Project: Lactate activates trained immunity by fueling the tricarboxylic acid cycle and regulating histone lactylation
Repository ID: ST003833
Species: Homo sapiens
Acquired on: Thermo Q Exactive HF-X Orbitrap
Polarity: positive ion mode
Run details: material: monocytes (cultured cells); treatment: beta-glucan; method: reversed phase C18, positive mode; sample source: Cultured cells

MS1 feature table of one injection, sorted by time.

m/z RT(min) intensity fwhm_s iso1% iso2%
89.9609 10.75 1.2e4 22 - -
128.9638 10.75 1.1e4 42 - -
88.9683 10.77 2.4e5 79 2 -
97.9687 10.77 2.4e5 79 4 -
89.0596 10.77 1.5e5 14 - -
127.9560 10.77 1.4e5 88 - -
130.9629 10.77 9.9e4 81 - -
101.9646 10.77 8.4e4 59 - -
83.0604 10.77 7.6e4 62 - -
88.9531 10.77 7.0e4 67 - -
100.9319 10.77 3.7e4 79 - -
136.0838 10.77 2.2e4 34 - -
111.0917 10.77 1.7e4 65 - -
158.0812 10.77 1.6e4 72 - -
124.0757 10.77 1.4e4 48 - -
153.0658 10.77 1.2e4 62 - -
86.9733 10.77 1.2e4 76 - -
125.9615 10.77 9.6e3 55 - -
86.8570 10.77 7.9e3 14 - -
159.1000 10.77 7.7e3 46 - -
138.9516 10.80 6.2e4 67 - -
88.0909 10.80 3.8e4 21 - -
111.0553 10.80 2.8e4 58 - -
120.1019 10.80 2.7e4 68 - -
118.0862 10.83 2.1e5 38 - -
72.0808 10.83 1.3e5 14 - -
128.0706 10.83 8.4e4 47 - -
88.0606 10.83 4.9e4 19 - -
90.9486 10.83 3.0e4 61 - -
145.0859 10.83 2.6e4 80 - -
144.0655 10.83 2.5e4 21 - -
152.9471 10.83 2.4e4 41 - -
126.0549 10.83 2.3e4 70 - -
87.8476 10.83 1.9e4 47 - -
146.9577 10.83 1.9e4 63 - -
88.3045 10.83 1.9e4 26 - -
112.0756 10.83 1.7e4 55 - -
76.9531 10.83 1.7e4 42 - -
73.0285 10.83 1.4e4 17 - -
70.0481 10.83 1.3e4 63 - -
73.0535 10.83 1.3e4 107 - -
132.9646 10.83 1.3e4 44 - -
87.3052 10.83 1.0e4 40 - -
142.0499 10.83 7.8e3 27 - -
145.9562 10.83 7.4e3 12 - -
75.0323 10.83 6.7e3 41 - -
136.9541 10.86 3.7e5 40 - -
79.0212 10.86 2.3e5 14 - -
102.0091 10.86 1.4e5 79 10 -
141.0886 10.86 7.1e4 97 - -
129.0032 10.86 3.5e4 78 - -
125.0961 10.86 3.4e4 73 - -
151.1158 10.86 3.0e4 59 - -
102.0117 10.86 2.4e4 38 - -
113.9767 10.86 2.1e4 47 - -
83.0216 10.86 1.8e4 34 - -
128.9561 10.86 1.8e4 63 - -
117.9711 10.86 1.6e4 53 - -
112.0062 10.86 1.4e4 81 - -
100.0393 10.86 1.4e4 38 - -
151.0753 10.86 1.4e4 65 - -
139.0500 10.86 1.2e4 22 - -
154.9683 10.86 1.2e4 72 - -
117.9892 10.86 1.2e4 79 - -
97.0397 10.86 1.2e4 71 - -
120.9592 10.86 1.0e4 76 - -
70.9805 10.86 8.8e3 37 - -
143.0334 10.86 8.2e3 14 - -
103.1310 10.86 7.6e3 32 - -
88.0832 10.89 3.8e5 7 - -
104.9481 10.89 1.7e5 21 - -
89.0596 10.89 1.5e5 10 - -
88.0904 10.89 4.9e4 15 - -
98.0600 10.89 2.7e4 67 - -
140.9513 10.89 1.6e4 66 - -
157.0471 10.89 1.2e4 52 - -
116.9633 10.89 8.9e3 7 - -
158.9640 10.89 8.5e3 14 - -
134.0712 10.89 8.4e3 67 - -
110.9567 10.92 1.8e4 79 - -
86.9559 10.92 1.3e4 64 - -
88.0832 10.94 4.1e5 7 - -
72.0808 10.94 1.1e5 28 - -
118.9436 10.94 1.4e4 62 - -
137.9574 10.94 1.1e4 45 - -
155.0815 10.94 7.7e3 16 - -
120.0556 10.94 6.6e3 31 - -
88.1314 10.97 6.7e4 10 - -
87.1354 10.97 3.7e4 10 - -
156.0505 10.97 3.0e4 25 - -
95.9734 10.97 1.7e4 79 - -
101.1655 10.97 1.2e4 55 - -
111.0095 10.97 1.2e4 57 - -
108.9411 10.97 1.1e4 38 - -
75.0880 10.97 9.4e3 18 - -
87.1390 10.97 8.8e3 17 - -
114.9563 11.00 1.7e5 21 - -
113.9637 11.00 1.6e5 10 - -
87.0758 11.00 4.4e4 16 - -
120.9430 11.00 3.3e4 81 - -
87.8485 11.00 1.9e4 14 - -
112.9667 11.00 1.8e4 82 - -
101.0900 11.00 1.4e4 65 - -
141.9553 11.00 9.1e3 11 - -
101.1144 11.00 8.0e3 113 - -
96.9608 11.00 6.1e3 18 - -
133.0346 11.03 4.4e5 41 - -
106.9637 11.03 2.7e5 10 - -
140.9617 11.03 2.5e5 9 4 -
120.9794 11.03 1.5e5 69 - -
89.0596 11.03 1.4e5 41 - -
89.0726 11.03 1.1e5 43 - -
145.1335 11.03 6.8e4 81 - -
135.0321 11.03 6.1e4 69 - -
116.9481 11.03 4.4e4 66 - -
108.0807 11.03 4.2e4 89 - -
87.0847 11.03 3.8e4 14 - -
87.0855 11.03 3.6e4 24 - -
110.0598 11.03 3.3e4 8 - -
136.9577 11.03 3.2e4 21 - -
118.9637 11.03 3.0e4 67 - -
94.0651 11.03 2.3e4 104 - -
149.9516 11.03 2.0e4 69 - -
73.0760 11.03 1.2e4 45 - -
133.9727 11.03 1.2e4 79 - -
114.0995 11.03 1.1e4 56 - -
115.1117 11.03 8.4e3 30 - -
136.9629 11.03 8.3e3 23 - -
88.0832 11.06 4.4e5 7 - -
119.0189 11.06 3.4e5 16 3 -
103.0753 11.06 1.8e5 36 - -
102.1277 11.06 9.9e4 89 - -
115.9641 11.06 9.5e4 23 - -
125.9862 11.06 8.4e4 29 - -
106.9435 11.06 7.4e4 81 - -
102.9476 11.06 3.0e4 66 - -
98.0964 11.06 2.7e4 67 - -
149.0121 11.06 2.7e4 40 - -
137.9544 11.06 1.8e4 66 - -
131.0703 11.06 1.8e4 77 - -
83.9298 11.06 1.3e4 87 - -
101.1019 11.06 1.3e4 28 - -
143.0338 11.06 1.2e4 32 - -
144.9587 11.06 1.2e4 63 - -
144.1383 11.06 1.1e4 23 - -
141.9833 11.06 1.0e4 14 - -
133.0859 11.06 8.0e3 14 - -
150.9688 11.09 1.7e5 24 - -
88.0613 11.09 4.0e4 7 - -
100.0138 11.09 9.2e3 30 - -
101.5087 11.09 7.7e3 13 - -
84.9614 11.14 8.9e3 9 - -
88.0772 11.16 1.7e5 21 - -
144.9568 11.16 1.4e4 66 - -
101.1652 11.16 8.4e3 18 - -
88.0194 11.19 1.4e5 8 - -
103.0059 11.19 1.3e5 13 - -
88.0786 11.19 4.4e4 15 - -
88.0606 11.19 4.3e4 8 - -
88.0902 11.19 3.1e4 9 - -
154.0862 11.19 6.8e3 8 - -
101.9646 11.22 5.1e4 19 - -
73.0223 11.22 3.5e4 14 - -
73.1074 11.22 1.5e4 29 - -
101.1653 11.22 9.8e3 17 - -
84.9066 11.22 7.0e3 15 - -
115.0502 11.22 5.8e3 14 - -
105.0335 11.22 5.7e3 16 - -
87.0779 11.25 5.2e4 16 - -
76.9329 11.25 8.9e3 44 - -
85.0396 11.25 6.1e3 20 - -
88.0609 11.27 3.9e4 7 - -
88.0905 11.27 3.7e4 16 - -
143.0702 11.27 2.6e4 16 - -
87.0952 11.27 2.2e4 18 - -
144.9920 11.27 1.5e4 17 - -
89.9609 11.27 1.3e4 23 - -
134.9624 11.27 1.2e4 28 - -
127.9753 11.27 9.7e3 10 - -
132.0768 11.27 8.3e3 7 - -
103.0946 11.27 8.0e3 23 - -
142.0611 11.27 7.7e3 11 - -
121.9727 11.27 7.6e3 21 - -
113.0233 11.27 7.6e3 17 - -
96.9376 11.27 7.5e3 23 - -
134.0964 11.27 7.3e3 25 - -
87.1390 11.27 5.6e3 17 - -
113.0345 11.27 5.6e3 16 - -
106.9637 11.30 2.5e5 21 - -
140.9617 11.30 2.4e5 14 - -
152.9692 11.30 1.8e5 20 - -
90.0913 11.30 1.7e5 12 - -
104.9481 11.30 1.7e5 15 - -
113.9637 11.30 1.7e5 14 - -
88.0775 11.30 1.3e5 17 - -
154.9646 11.30 8.6e4 82 - -
88.0779 11.30 7.4e4 13 - -
88.0709 11.30 6.7e4 17 - -
144.9808 11.30 5.8e4 78 - -
122.0964 11.30 4.5e4 93 - -
132.9430 11.30 4.3e4 79 - -
87.0756 11.30 3.8e4 7 - -
87.0852 11.30 3.5e4 20 - -
87.0946 11.30 2.3e4 10 - -
147.0138 11.30 2.0e4 36 - -
101.1022 11.30 9.3e3 10 - -
136.0838 11.30 8.7e3 10 - -
87.0903 11.30 8.5e3 16 - -
86.9641 11.30 6.4e3 10 - -
92.9479 11.30 5.8e3 11 - -
74.0600 11.33 4.4e5 6 - -
133.0345 11.33 3.3e5 6 - -
88.0194 11.33 1.3e5 7 - -
87.0252 11.33 6.9e4 7 - -
105.1102 11.33 5.9e3 13 - -
151.0866 11.33 4.8e3 14 - -
88.0909 11.36 2.5e4 16 - -
146.1175 11.36 1.1e4 11 - -
144.0767 11.36 6.6e3 11 - -
129.9800 11.41 5.3e4 8 - -
88.5150 11.43 4.6e3 3 - -
82.5370 11.44 3.8e3 3 - -
143.9967 11.44 2.4e3 2 - -
99.5122 11.45 8.9e4 10 - -
138.9800 11.45 3.0e3 3 - -
82.0137 11.45 2.8e3 2 - -
104.9480 11.47 6.0e4 3 - -
87.0782 11.47 3.8e4 3 - -
87.0946 11.48 1.6e4 4 - -
153.0577 11.48 4.6e3 9 - -
133.0345 11.50 2.3e5 4 - -
79.0212 11.50 4.5e4 4 - -
118.0943 11.50 3.4e3 5 - -
135.1167 11.51 1.8e4 13 - -
121.1011 11.51 1.3e4 35 - -
73.0760 11.51 9.0e3 23 - -
149.1324 11.51 8.7e3 18 - -
93.0573 11.51 7.5e3 10 - -
144.1382 11.51 6.0e3 4 - -
73.0706 11.51 3.4e3 9 - -
104.9633 11.53 1.3e5 11 - -
88.0705 11.53 1.6e4 6 - -
73.0680 11.53 1.5e4 13 - -
98.9697 11.53 4.1e3 6 - -
150.1124 11.54 8.7e4 6 - -
127.9559 11.54 6.9e4 6 - -
88.0193 11.54 4.4e4 7 - -
147.1167 11.54 8.3e3 6 - -
92.9488 11.54 3.8e3 6 - -
145.9543 11.56 2.4e5 8 - -
74.0600 11.56 2.2e5 7 - -
74.0963 11.56 6.6e4 7 - -
137.0709 11.56 4.8e3 13 - -
137.0294 11.56 4.1e3 8 - -
113.9636 11.57 1.3e5 19 - -
96.0440 11.57 9.9e3 5 - -
98.5120 11.57 6.2e3 20 - -
150.9687 11.59 1.7e5 14 - -
79.0211 11.59 1.1e5 12 - -
154.9682 11.59 5.3e3 8 - -
76.9329 11.59 4.6e3 14 - -
131.9613 11.61 4.2e5 12 - -
133.0345 11.61 3.7e5 8 - -
136.9540 11.61 3.0e5 18 - -
114.0661 11.61 2.2e5 12 - -
140.9616 11.61 2.1e5 7 - -
90.0912 11.61 1.4e5 11 - -
141.0310 11.61 1.0e5 16 - -
114.9562 11.61 9.4e4 17 - -
122.9748 11.61 2.8e4 7 - -
74.9999 11.61 1.7e4 30 - -
75.0879 11.61 1.1e4 30 - -
86.8563 11.61 9.6e3 17 - -
112.0062 11.61 9.3e3 35 - -
87.3054 11.61 8.7e3 17 - -
140.0705 11.61 8.4e3 33 - -
126.0913 11.61 8.1e3 7 - -
128.1433 11.61 6.0e3 9 - -
155.0701 11.61 5.4e3 17 - -
128.9638 11.61 5.2e3 10 - -
118.9790 11.64 1.2e5 31 - -
87.0251 11.64 7.1e4 8 - -
87.0949 11.64 2.7e4 14 - -
88.0902 11.64 2.4e4 7 - -
90.5068 11.64 2.2e4 22 - -
143.9623 11.64 1.2e4 33 - -
146.9964 11.64 1.1e4 31 - -
141.9617 11.64 1.0e4 10 - -
92.0343 11.64 6.6e3 15 - -
89.0018 11.64 6.3e3 20 - -
156.1382 11.64 5.8e3 6 - -
116.9633 11.68 8.0e3 30 - -
101.1013 11.68 6.5e3 11 - -
87.3047 11.69 1.0e4 28 - -
89.0595 11.71 1.4e5 5 - -
103.0058 11.71 1.2e5 16 - -
73.1072 11.71 1.6e4 29 - -
115.0501 11.71 5.5e3 19 - -
143.0701 11.74 1.4e4 19 - -
132.9552 11.74 1.2e4 24 - -
146.0811 11.74 1.1e4 35 - -
138.0547 11.74 1.1e4 18 - -
119.0895 11.74 8.8e3 29 - -
146.0600 11.74 6.9e3 17 - -
133.0858 11.74 4.9e3 8 - -
74.0600 11.76 4.1e5 14 - -
133.0345 11.76 3.8e5 9 4 -
140.9616 11.76 2.2e5 9 - -
86.0965 11.76 6.2e4 30 - -
88.0801 11.76 6.2e4 8 - -
88.1321 11.76 5.2e4 21 - -
88.0704 11.76 5.1e4 10 14 -
131.9752 11.76 4.7e4 35 - -
87.0849 11.76 3.9e4 10 - -
130.9875 11.76 3.4e4 29 - -
87.0755 11.76 3.2e4 12 - -
87.0661 11.76 2.0e4 27 - -
136.0215 11.76 2.0e4 32 - -
96.0440 11.76 1.5e4 19 - -
74.9375 11.76 1.4e4 31 - -
73.0610 11.76 1.4e4 21 - -
146.1175 11.76 7.2e3 35 - -
114.0662 11.79 2.9e5 18 - -
90.0912 11.79 1.9e5 10 - -
104.9481 11.79 1.7e5 23 - -
76.0756 11.79 1.4e5 10 - -
114.9562 11.79 1.4e5 8 - -
89.0596 11.79 1.3e5 7 - -
104.1069 11.79 1.1e5 19 7 -
72.0808 11.79 1.1e5 20 - -
149.9718 11.79 7.8e4 23 - -
90.9766 11.79 6.4e4 28 - -
106.0862 11.79 5.7e4 22 - -
147.9519 11.79 5.2e4 27 - -
138.9516 11.79 4.8e4 22 - -
132.9430 11.79 4.3e4 31 - -
116.1070 11.79 3.8e4 22 - -
97.0760 11.79 3.6e4 21 - -
88.0904 11.79 3.5e4 11 - -
99.0916 11.79 2.6e4 21 - -
131.1066 11.79 2.5e4 21 - -
143.1066 11.79 2.3e4 21 - -
136.9576 11.79 2.3e4 10 - -
87.9715 11.79 2.2e4 34 - -
109.0648 11.79 2.2e4 21 - -
120.1019 11.79 2.1e4 10 - -
72.0444 11.79 2.1e4 19 - -
143.0815 11.79 1.9e4 19 - -
134.9624 11.79 1.3e4 17 - -
117.1022 11.79 1.3e4 21 - -
85.0760 11.79 1.2e4 21 - -
76.9531 11.79 1.2e4 34 - -
127.0502 11.79 1.1e4 31 - -
117.9711 11.79 9.7e3 30 - -
120.9592 11.79 9.3e3 31 - -
133.9727 11.79 9.1e3 32 - -
138.0547 11.79 9.0e3 14 - -
101.1072 11.79 8.7e3 29 - -
139.0501 11.79 8.2e3 34 - -
75.0323 11.79 8.0e3 69 - -
101.5087 11.79 8.0e3 24 - -
103.0946 11.79 7.7e3 32 - -
88.5150 11.79 7.0e3 13 - -
110.0964 11.79 6.8e3 30 - -
113.9637 11.82 1.7e5 16 - -
117.9797 11.82 9.3e4 19 - -
89.0726 11.82 8.4e4 12 - -
122.0964 11.82 4.0e4 22 - -
88.0655 11.82 1.3e4 20 - -
100.0139 11.82 1.1e4 55 - -
76.0393 11.82 1.1e4 33 - -
88.1353 11.82 1.0e4 22 - -
141.9552 11.82 8.8e3 29 - -
108.0443 11.82 6.2e3 12 - -
76.9329 11.82 5.6e3 12 - -
151.9705 11.82 5.3e3 13 - -
94.0651 11.85 1.8e4 30 - -
154.9683 11.85 6.8e3 15 - -
132.9027 11.85 6.1e3 36 - -
152.9691 11.88 2.1e5 34 - -
128.0705 11.88 6.0e4 28 - -
132.1019 11.88 5.1e4 32 - -
116.9516 11.88 4.9e4 34 - -
87.8483 11.88 1.5e4 27 - -
144.9587 11.88 1.1e4 20 - -
128.9638 11.88 7.7e3 18 - -
152.0197 11.88 7.0e3 31 - -
138.0913 11.88 5.8e3 15 - -
136.9541 11.90 4.2e5 17 2 -
74.0600 11.90 4.2e5 13 4 -
145.9544 11.90 4.0e5 27 - -
133.0345 11.90 4.0e5 14 16 2
91.0389 11.90 3.9e5 27 - -
106.9637 11.90 2.8e5 34 - -
90.0913 11.90 2.0e5 10 5 -
141.0311 11.90 1.7e5 18 - -
129.9797 11.90 1.5e5 31 - -
127.9559 11.90 1.4e5 29 - -
89.0596 11.90 1.3e5 7 - -
120.9794 11.90 1.3e5 29 - -
